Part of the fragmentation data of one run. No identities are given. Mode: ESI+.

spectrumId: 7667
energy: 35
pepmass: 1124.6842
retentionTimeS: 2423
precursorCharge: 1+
moz: [863.4117, 864.5226, 881.6919, 898.6532, 899.4844, 948.6525, 994.5392, 995.6497, 1037.6418, 1038.6887, 1062.8137, 1065.6964, 1066.6414, 1067.7319, 1095.6235, 1096.6161, 1105.6572, 1106.5988]
int: [2, 2, 1, 2, 1, 1, 6, 7, 3, 5, 1, 77, 100, 2, 3, 3, 15, 25]

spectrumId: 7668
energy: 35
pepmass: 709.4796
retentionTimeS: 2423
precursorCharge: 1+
moz: [262.2200, 264.0785, 353.2308, 400.4722, 431.2169, 432.2526, 437.3505, 441.6546, 447.2020, 467.4442, 481.1708, 491.3943, 497.3735, 501.2526, 540.1924, 541.5780, 552.4958, 592.5804, 596.3706, 597.5593, 609.6686, 610.8704, 611.5831, 620.2548, 639.5272, 659.1835, 673.4741, 691.1226]
int: [2, 3, 2, 2, 2, 2, 2, 1, 2, 2, 2, 2, 3, 2, 1, 2, 2, 2, 6, 100, 1, 2, 5, 1, 2, 1, 3, 3]

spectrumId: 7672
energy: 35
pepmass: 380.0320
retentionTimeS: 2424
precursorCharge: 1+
moz: [311.8954]
int: [100]

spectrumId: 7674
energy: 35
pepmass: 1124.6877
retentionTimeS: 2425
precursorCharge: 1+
moz: [863.5375, 864.5720, 899.6189, 949.6866, 994.6005, 995.6062, 1037.6371, 1038.6388, 1062.7094, 1065.6433, 1066.6176, 1067.6808, 1095.5676, 1096.7559, 1105.7976, 1106.7128]
int: [1, 2, 1, 1, 3, 6, 1, 4, 2, 39, 100, 2, 1, 3, 12, 21]

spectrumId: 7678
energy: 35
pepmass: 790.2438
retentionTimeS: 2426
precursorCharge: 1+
moz: [265.9420, 280.0128, 308.0633, 347.0097, 375.8618, 553.3127, 554.0827, 677.6053, 715.2747, 727.5215, 733.8483, 771.4596, 772.3287]
int: [5, 1, 45, 1, 100, 6, 4, 1, 1, 1, 1, 2, 1]

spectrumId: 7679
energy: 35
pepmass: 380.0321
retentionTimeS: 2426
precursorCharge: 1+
moz: [311.9879]
int: [100]

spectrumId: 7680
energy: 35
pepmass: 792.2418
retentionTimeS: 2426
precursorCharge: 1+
moz: [265.8923, 269.1023, 308.0245, 309.3461, 310.0244, 375.9150, 377.0824, 377.9107, 401.2786, 493.0698, 499.2236, 522.4763, 523.2729, 547.4225, 558.4886, 583.2363, 600.2862, 606.5057, 629.9012, 671.1539, 678.3974, 679.5251, 680.4697, 740.5095, 757.9468, 768.7359, 773.3639, 774.1329]
int: [2, 2, 10, 6, 27, 17, 15, 100, 2, 2, 2, 2, 1, 2, 7, 1, 2, 2, 2, 2, 3, 5, 8, 2, 2, 1, 7, 8]

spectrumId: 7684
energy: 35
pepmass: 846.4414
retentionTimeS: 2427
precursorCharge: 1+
moz: [432.1448, 492.4191, 562.4682, 565.5177, 580.2434, 585.4329, 592.5308, 597.2819, 619.0460, 661.2791, 683.2954, 706.2604, 715.8126, 728.3320, 730.4339, 733.4518, 743.0450, 748.3861, 759.0395, 772.2171, 772.8582, 783.6405, 796.8334, 804.1409, 810.4537, 818.2594, 827.9166, 828.7210]
int: [8, 15, 25, 22, 9, 26, 9, 10, 15, 14, 13, 12, 66, 25, 14, 12, 15, 40, 15, 100, 17, 23, 20, 26, 17, 10, 26, 10]

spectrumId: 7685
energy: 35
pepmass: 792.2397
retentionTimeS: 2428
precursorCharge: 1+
moz: [307.9418, 308.9869, 309.9976, 373.1846, 376.0127, 377.1353, 377.9934, 384.2432, 443.3871, 467.2971, 469.2673, 542.9532, 553.5093, 554.1537, 561.6165, 564.1415, 574.5004, 629.6566, 662.5861, 679.6916, 680.4534, 693.6146, 730.9936, 734.3983, 747.4206, 769.1611, 773.7357, 774.6329]
int: [5, 3, 44, 2, 12, 19, 100, 2, 2, 3, 2, 2, 2, 4, 2, 5, 2, 2, 5, 5, 8, 4, 1, 3, 3, 2, 8, 3]

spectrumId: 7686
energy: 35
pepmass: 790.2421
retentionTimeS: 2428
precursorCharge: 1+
moz: [244.0829, 265.9503, 280.2470, 308.0180, 341.1069, 375.9883, 529.4309, 553.3297, 587.5623, 591.4657, 604.1906, 627.5287, 644.9566, 654.0128, 658.6945, 677.2875, 691.2869, 692.8194, 753.5761, 771.2924]
int: [2, 4, 1, 37, 1, 100, 2, 2, 1, 1, 1, 1, 2, 1, 2, 3, 2, 1, 1, 1]

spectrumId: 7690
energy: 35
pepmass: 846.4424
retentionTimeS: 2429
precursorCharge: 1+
moz: [305.3512, 329.1462, 576.1816, 585.6884, 589.3600, 602.4120, 617.9487, 634.5680, 659.3978, 683.7372, 686.4709, 702.0331, 715.4009, 716.5661, 747.7249, 748.4926, 758.5251, 764.6036, 771.9077, 795.4025, 809.9899, 813.8795, 823.0157, 823.9234, 826.9201, 828.1609, 832.5522, 836.7672]
int: [11, 10, 10, 21, 12, 12, 13, 15, 23, 19, 12, 17, 68, 16, 21, 27, 13, 9, 100, 10, 19, 51, 13, 13, 15, 13, 14, 14]

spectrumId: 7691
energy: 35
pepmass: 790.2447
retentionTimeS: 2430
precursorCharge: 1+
moz: [244.0272, 266.0528, 307.9479, 322.3557, 375.8962, 468.3594, 545.4422, 553.5034, 554.1407, 561.1428, 604.3378, 692.4975, 771.5878, 772.4943]
int: [2, 2, 29, 1, 100, 1, 1, 8, 2, 1, 1, 2, 3, 1]

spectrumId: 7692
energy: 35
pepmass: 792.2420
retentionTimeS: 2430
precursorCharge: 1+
moz: [274.0742, 308.0187, 308.9893, 309.9689, 376.0053, 377.7972, 397.3445, 532.5899, 549.2128, 555.4741, 596.0754, 606.2533, 657.6085, 662.3140, 679.0436, 679.8807, 680.5974, 693.2396, 694.3387, 698.4558, 704.0532, 706.3920, 709.6817, 739.4781, 748.3456, 758.4840, 773.2722, 774.3273]
int: [1, 5, 3, 32, 8, 100, 2, 1, 2, 1, 3, 2, 2, 5, 2, 3, 2, 2, 6, 3, 2, 2, 4, 2, 1, 1, 7, 11]

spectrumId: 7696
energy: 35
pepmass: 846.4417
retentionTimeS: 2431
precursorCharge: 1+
moz: [399.3365, 430.3809, 431.7600, 537.2490, 549.3970, 583.3868, 603.8487, 618.2346, 619.3913, 643.9420, 661.5070, 669.8289, 683.2263, 684.4448, 701.0677, 747.2924, 762.8502, 763.6829, 768.5217, 772.0522, 772.8613, 787.8371, 804.9003, 809.5107, 813.2373, 824.3607, 827.7907, 829.3408]
int: [69, 34, 36, 29, 32, 48, 69, 41, 37, 28, 34, 31, 40, 26, 100, 95, 59, 84, 35, 70, 79, 48, 45, 40, 49, 34, 63, 81]

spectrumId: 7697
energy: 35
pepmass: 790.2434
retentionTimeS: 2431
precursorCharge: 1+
moz: [243.7863, 265.9439, 280.0708, 307.9240, 375.2467, 375.9412, 539.3845, 548.6910, 553.6431, 556.5010, 559.7391, 601.9433, 603.5406, 604.7037, 619.5213, 660.4457, 677.7604, 711.4351, 754.4478, 770.9553, 771.5706, 772.5491]
int: [1, 2, 4, 35, 4, 100, 1, 2, 6, 1, 2, 2, 2, 2, 1, 1, 1, 1, 2, 3, 1, 2]

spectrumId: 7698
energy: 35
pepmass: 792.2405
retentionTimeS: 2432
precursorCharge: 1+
moz: [268.0181, 282.0931, 310.0417, 349.2902, 366.9495, 375.9425, 377.1915, 377.9020, 394.1204, 425.1957, 538.4346, 566.9019, 573.5860, 586.3615, 587.1281, 608.1577, 620.6047, 629.6320, 662.2156, 667.1137, 678.4358, 679.8323, 680.7187, 693.6412, 695.3752, 728.6006, 773.4733, 774.3817]
int: [3, 3, 38, 2, 3, 17, 31, 100, 2, 2, 2, 3, 1, 2, 2, 2, 2, 2, 3, 2, 4, 11, 2, 2, 1, 2, 12, 9]

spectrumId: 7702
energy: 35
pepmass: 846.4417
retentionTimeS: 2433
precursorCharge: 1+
moz: [415.0430, 494.2100, 508.1549, 509.2327, 517.1749, 524.2059, 561.7667, 585.5090, 609.8826, 618.6080, 619.5213, 638.6083, 689.0993, 701.7421, 709.1387, 715.6116, 733.3426, 734.4809, 748.2090, 748.9039, 758.2608, 771.8191, 786.3256, 810.9251, 823.5952, 827.1503, 828.1851, 829.1523]
int: [64, 22, 27, 24, 17, 30, 19, 35, 22, 24, 32, 22, 25, 81, 19, 37, 23, 35, 49, 22, 30, 72, 17, 45, 100, 31, 30, 57]

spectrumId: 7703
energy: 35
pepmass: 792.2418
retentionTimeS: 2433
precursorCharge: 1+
moz: [267.2162, 308.1256, 309.0788, 310.0371, 363.3931, 375.9335, 377.1440, 377.9145, 385.0970, 467.4564, 514.3456, 533.4729, 554.8412, 575.4238, 580.5912, 586.5313, 620.1534, 646.4308, 658.6075, 674.4542, 675.5317, 679.7021, 680.3372, 693.4357, 698.2513, 761.3397, 773.5040, 774.4267]
int: [3, 13, 3, 34, 2, 29, 26, 100, 2, 2, 5, 2, 6, 1, 2, 3, 2, 2, 2, 2, 2, 11, 5, 4, 5, 4, 6, 2]

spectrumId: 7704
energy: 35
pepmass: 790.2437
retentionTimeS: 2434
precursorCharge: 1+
moz: [244.0393, 265.9066, 280.0848, 307.9798, 375.8851, 553.2136, 554.0507, 558.8323, 595.5589, 677.3090, 678.2960, 691.3898, 771.2473]
int: [1, 3, 1, 32, 100, 6, 4, 3, 1, 1, 1, 2, 2]

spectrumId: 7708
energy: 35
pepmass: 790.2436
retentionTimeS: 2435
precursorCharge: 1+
moz: [244.0845, 266.0551, 280.0765, 308.0103, 375.8550, 553.4154, 604.4376, 627.3685, 677.2504, 691.3591, 692.5749, 770.8954, 772.6500]
int: [2, 1, 2, 37, 100, 10, 2, 1, 2, 2, 1, 1, 2]

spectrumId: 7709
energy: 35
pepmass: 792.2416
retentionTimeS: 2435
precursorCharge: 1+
moz: [244.2243, 308.1022, 309.2999, 310.0980, 375.8805, 376.9020, 377.8572, 418.1995, 537.5393, 544.2394, 554.1303, 559.2252, 563.4244, 567.4902, 593.6688, 620.5625, 662.3502, 663.1960, 677.5067, 679.4307, 680.5250, 681.4879, 691.2835, 693.3786, 707.4798, 711.3453, 773.3719, 774.5301]
int: [3, 32, 10, 39, 43, 36, 100, 2, 2, 2, 5, 2, 8, 2, 2, 1, 3, 2, 2, 6, 4, 2, 2, 3, 1, 1, 10, 5]

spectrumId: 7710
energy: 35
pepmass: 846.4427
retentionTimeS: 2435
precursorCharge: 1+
moz: [281.0916, 507.6667, 510.3883, 585.3911, 586.2456, 619.4741, 627.3588, 664.5027, 692.2223, 693.4813, 701.6995, 714.2812, 715.4016, 724.3707, 734.7013, 740.2980, 758.0665, 766.8755, 772.0157, 772.6995, 808.7344, 809.7277, 810.9938, 817.9683, 824.1016, 827.5368, 828.1891, 828.9615]
int: [18, 21, 24, 24, 15, 52, 15, 20, 25, 36, 42, 22, 54, 14, 16, 38, 61, 16, 97, 100, 17, 37, 31, 29, 17, 60, 14, 22]

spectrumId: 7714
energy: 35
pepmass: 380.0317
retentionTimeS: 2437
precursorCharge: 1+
moz: [311.9113]
int: [100]

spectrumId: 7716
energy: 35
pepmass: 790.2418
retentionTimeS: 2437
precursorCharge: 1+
moz: [244.0154, 245.2728, 266.9235, 280.1821, 308.0504, 315.3484, 366.1633, 375.9255, 383.3125, 529.4835, 553.6058, 555.1614, 604.1851, 634.7886, 660.7161, 677.5427, 678.6552, 692.2325, 727.6978, 745.4058, 771.4708, 772.1874, 772.9265]
int: [1, 1, 1, 2, 34, 1, 1, 100, 1, 2, 15, 2, 2, 1, 1, 4, 1, 2, 1, 1, 3, 1, 2]

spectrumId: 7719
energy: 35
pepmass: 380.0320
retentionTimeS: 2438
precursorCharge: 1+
moz: [311.9312]
int: [100]

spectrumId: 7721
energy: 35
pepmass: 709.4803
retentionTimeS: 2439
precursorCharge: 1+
moz: [299.0892, 317.2657, 354.0068, 387.1123, 396.9700, 403.1570, 430.1909, 444.9461, 450.0676, 453.7598, 455.2997, 467.4984, 471.2648, 505.5942, 539.4202, 555.4360, 575.5591, 579.3315, 587.6292, 596.3605, 597.5112, 610.9252, 611.6955, 629.6443, 664.6661, 691.3724]
int: [3, 1, 1, 2, 2, 1, 1, 1, 4, 2, 2, 3, 5, 2, 2, 1, 2, 4, 1, 3, 100, 4, 5, 1, 1, 12]

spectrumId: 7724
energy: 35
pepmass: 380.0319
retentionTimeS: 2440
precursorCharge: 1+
moz: [311.9222]
int: [100]

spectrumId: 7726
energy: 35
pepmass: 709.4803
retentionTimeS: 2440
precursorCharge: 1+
moz: [306.9886, 313.2246, 345.4177, 354.2231, 361.1854, 383.2193, 399.2762, 425.3426, 453.3452, 454.9749, 467.0727, 471.3262, 496.0717, 499.5270, 500.2249, 505.4056, 533.4822, 537.3730, 575.4207, 580.1408, 596.2221, 597.5258, 611.3636, 619.9346, 629.1279, 629.8494, 678.7790, 691.5976]
int: [1, 2, 2, 2, 4, 3, 4, 1, 4, 5, 3, 4, 2, 2, 1, 2, 1, 5, 5, 5, 16, 100, 16, 2, 2, 3, 2, 6]

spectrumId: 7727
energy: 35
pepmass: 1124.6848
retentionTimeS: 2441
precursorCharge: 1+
moz: [863.5266, 864.5674, 898.5886, 899.5750, 949.5641, 994.5465, 995.5791, 1037.6221, 1038.5804, 1061.7781, 1062.6985, 1065.6003, 1066.6001, 1067.6632, 1095.5681, 1096.5336, 1105.6434, 1106.6444]
int: [2, 2, 2, 1, 1, 7, 7, 3, 4, 2, 2, 86, 100, 2, 3, 3, 21, 26]

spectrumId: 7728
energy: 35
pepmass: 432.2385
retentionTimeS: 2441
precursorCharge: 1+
moz: [169.1174, 230.2275, 236.1917, 245.1973, 263.1100, 265.0518, 273.9849, 282.3438, 286.3120, 292.9286, 294.8073, 296.1340, 315.1899, 317.2194, 340.3327, 344.2775, 357.3218, 383.0207, 389.1075, 396.3319, 414.3190, 415.0026, 417.1225, 423.0148]
int: [8, 11, 5, 2, 7, 7, 9, 15, 23, 2, 7, 4, 8, 2, 5, 8, 5, 4, 7, 7, 15, 100, 12, 23]

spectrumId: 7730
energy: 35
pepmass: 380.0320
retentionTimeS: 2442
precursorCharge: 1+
moz: [310.9178, 311.9900]
int: [4, 100]

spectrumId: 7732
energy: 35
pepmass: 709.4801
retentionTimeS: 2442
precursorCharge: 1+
moz: [347.9389, 397.2575, 399.1890, 439.4106, 453.0457, 500.2117, 509.6600, 575.4023, 579.4033, 593.6818, 597.4916, 611.3701, 659.0053, 691.3743]
int: [1, 2, 2, 2, 2, 2, 2, 2, 2, 1, 100, 4, 1, 2]

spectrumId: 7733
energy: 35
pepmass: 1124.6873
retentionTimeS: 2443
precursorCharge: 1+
moz: [863.6658, 864.6053, 881.6428, 898.4939, 899.5662, 948.6427, 949.6191, 994.6190, 995.6693, 1037.6747, 1038.6482, 1061.6072, 1062.7563, 1065.6624, 1066.6414, 1067.7511, 1095.6796, 1096.5999, 1105.7662, 1106.6941]
int: [3, 2, 1, 2, 2, 1, 1, 7, 7, 4, 3, 1, 2, 91, 100, 2, 4, 4, 24, 24]

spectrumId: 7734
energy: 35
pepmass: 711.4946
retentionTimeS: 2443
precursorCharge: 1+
moz: [231.1930, 389.2784, 405.6912, 417.3497, 455.3773, 467.3787, 471.6845, 553.2974, 563.5958, 567.4300, 590.2314, 597.4407, 599.4593, 613.4359, 631.0720, 677.2001, 693.3273, 694.8961]
int: [3, 3, 3, 1, 1, 3, 2, 1, 6, 1, 3, 2, 100, 9, 3, 3, 3, 1]

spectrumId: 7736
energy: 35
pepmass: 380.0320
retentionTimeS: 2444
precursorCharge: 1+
moz: [312.0030]
int: [100]

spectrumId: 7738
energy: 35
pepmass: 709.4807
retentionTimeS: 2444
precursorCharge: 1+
moz: [261.2424, 317.1182, 423.3777, 453.3774, 505.5705, 523.3077, 575.6630, 579.4779, 597.4429, 611.3906, 615.3448, 677.6379, 691.3381]
int: [2, 1, 1, 3, 1, 1, 2, 3, 100, 3, 1, 2, 4]

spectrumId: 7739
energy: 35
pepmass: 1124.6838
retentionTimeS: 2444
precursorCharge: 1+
moz: [863.5082, 864.4678, 898.4818, 899.5721, 948.6851, 949.6584, 994.5720, 995.6176, 1037.5620, 1038.5983, 1061.7686, 1062.7791, 1065.6566, 1066.6390, 1067.5903, 1095.6443, 1096.6985, 1105.6595, 1106.6299]
int: [2, 2, 2, 2, 1, 1, 8, 7, 3, 4, 1, 2, 100, 98, 2, 3, 3, 23, 27]

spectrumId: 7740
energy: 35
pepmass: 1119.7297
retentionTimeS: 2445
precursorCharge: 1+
moz: [494.1818, 593.5374, 732.5630, 736.5858, 777.8079, 779.6704, 795.5393, 796.8054, 799.3972, 863.5480, 877.6129, 957.7292, 990.9563, 1005.4541, 1008.5791, 1075.7426, 1092.5081, 1101.4028]
int: [42, 22, 37, 26, 34, 61, 14, 100, 44, 20, 28, 26, 17, 54, 54, 36, 29, 43]

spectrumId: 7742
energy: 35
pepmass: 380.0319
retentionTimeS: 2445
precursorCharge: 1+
moz: [311.9778]
int: [100]

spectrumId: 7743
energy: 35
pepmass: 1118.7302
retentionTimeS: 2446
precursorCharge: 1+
moz: [602.3767, 634.6581, 636.4855, 795.5048, 800.8948, 815.6246, 909.5692, 936.7972, 962.2523, 1091.3831]
int: [39, 44, 59, 12, 77, 10, 27, 100, 7, 35]

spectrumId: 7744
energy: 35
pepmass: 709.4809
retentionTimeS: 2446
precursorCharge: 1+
moz: [303.3739, 317.3854, 327.3711, 331.3661, 374.1618, 396.9538, 402.3856, 403.1146, 431.2902, 434.0942, 441.4832, 471.2742, 483.3948, 485.3036, 500.4466, 503.0505, 541.3795, 547.1469, 575.2919, 592.2178, 596.3076, 597.4285, 607.5627, 611.4471, 629.4677, 638.4861, 649.4200, 691.5895]
int: [3, 3, 3, 2, 2, 2, 2, 2, 3, 2, 2, 11, 3, 3, 4, 3, 3, 2, 4, 5, 16, 100, 2, 13, 5, 4, 2, 7]

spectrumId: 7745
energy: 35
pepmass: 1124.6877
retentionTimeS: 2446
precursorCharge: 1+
moz: [863.5657, 864.5162, 898.5144, 899.6616, 949.7216, 994.5094, 995.6084, 1037.7351, 1038.6744, 1062.8171, 1065.6086, 1066.6200, 1067.7346, 1095.5481, 1096.6666, 1105.7100, 1106.6682]
int: [1, 2, 1, 1, 1, 4, 6, 2, 3, 2, 54, 100, 1, 2, 3, 14, 21]

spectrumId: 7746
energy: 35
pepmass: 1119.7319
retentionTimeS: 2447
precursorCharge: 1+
moz: [373.2546, 485.1641, 529.2568, 578.5820, 722.7640, 768.3331, 777.5387, 796.0942, 810.8708, 829.1685, 833.9801, 890.5383, 949.0355, 957.4196, 962.3433, 1005.9481, 1008.3246, 1087.6367, 1091.6665, 1092.6591, 1101.8876]
int: [11, 21, 100, 8, 25, 15, 28, 14, 40, 23, 13, 34, 7, 23, 48, 29, 61, 26, 49, 31, 22]

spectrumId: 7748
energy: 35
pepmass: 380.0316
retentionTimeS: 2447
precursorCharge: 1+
moz: [311.9809]
int: [100]

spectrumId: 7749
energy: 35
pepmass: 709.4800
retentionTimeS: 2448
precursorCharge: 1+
moz: [291.1501, 298.8946, 415.1705, 427.2150, 449.4476, 453.0275, 467.3315, 481.4332, 485.7061, 523.5328, 541.5971, 575.4772, 579.4067, 593.6373, 596.2762, 597.4968, 611.5260, 615.8055, 690.6885, 691.5012]
int: [1, 1, 3, 2, 1, 4, 2, 2, 2, 2, 1, 2, 4, 1, 2, 100, 6, 2, 1, 4]

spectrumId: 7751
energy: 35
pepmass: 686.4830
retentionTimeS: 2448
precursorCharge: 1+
moz: [274.2006, 308.8775, 318.2766, 350.3188, 352.9246, 411.2457, 415.9815, 430.8162, 511.7281, 530.8192, 545.7679, 574.5004, 586.6177, 588.3786, 589.5718, 606.8188, 627.6600, 639.9054, 640.7250, 654.7923, 668.3367]
int: [10, 8, 10, 4, 9, 6, 3, 11, 19, 9, 23, 100, 15, 24, 5, 22, 4, 5, 13, 20, 49]

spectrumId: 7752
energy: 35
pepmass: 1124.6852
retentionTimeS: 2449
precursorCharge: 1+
moz: [864.5885, 899.4972, 949.3086, 994.5237, 995.6870, 1037.7422, 1038.6877, 1062.6240, 1065.7634, 1066.6366, 1067.7169, 1095.7491, 1096.6740, 1105.8833, 1106.6780]
int: [3, 2, 2, 3, 7, 1, 4, 2, 42, 100, 2, 1, 3, 7, 24]

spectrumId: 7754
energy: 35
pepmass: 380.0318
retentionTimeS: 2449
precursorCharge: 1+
moz: [311.9427]
int: [100]

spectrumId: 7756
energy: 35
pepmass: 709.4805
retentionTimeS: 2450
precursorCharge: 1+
moz: [317.3171, 341.2452, 396.8347, 449.2487, 455.5014, 471.6934, 575.0234, 595.6324, 596.8494, 597.5200, 611.4948, 629.2325, 691.5052]
int: [1, 1, 2, 1, 1, 2, 2, 3, 17, 100, 10, 2, 2]

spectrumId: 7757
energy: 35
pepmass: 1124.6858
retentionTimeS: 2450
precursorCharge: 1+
moz: [863.4121, 864.4545, 898.6123, 899.6498, 949.6373, 994.5947, 995.5955, 1037.6665, 1038.6538, 1061.6885, 1062.8057, 1065.6685, 1066.6201, 1067.6394, 1095.7593, 1096.7852, 1105.6580, 1106.6240]
int: [2, 2, 1, 1, 1, 5, 6, 2, 3, 1, 1, 60, 100, 1, 3, 3, 12, 25]

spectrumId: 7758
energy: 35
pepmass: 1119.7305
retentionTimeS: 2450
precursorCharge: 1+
moz: [456.0791, 524.6790, 589.6956, 645.6388, 707.4223, 722.4691, 745.6551, 765.7772, 769.8231, 777.5870, 833.3750, 884.5487, 964.5975, 1008.7957, 1055.5354, 1073.2485, 1075.6279, 1091.3394, 1092.8374]
int: [47, 42, 100, 21, 21, 17, 21, 22, 22, 68, 38, 38, 30, 21, 16, 27, 38, 78, 19]

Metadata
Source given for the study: Brassica oleracea var. capitata
Mass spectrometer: LTQ-FT (Thermo Fisher Scientific)
Run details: cultivar: K7-705; organism: Brassica oleracea var. capitata; tissue: leaf
Dataset: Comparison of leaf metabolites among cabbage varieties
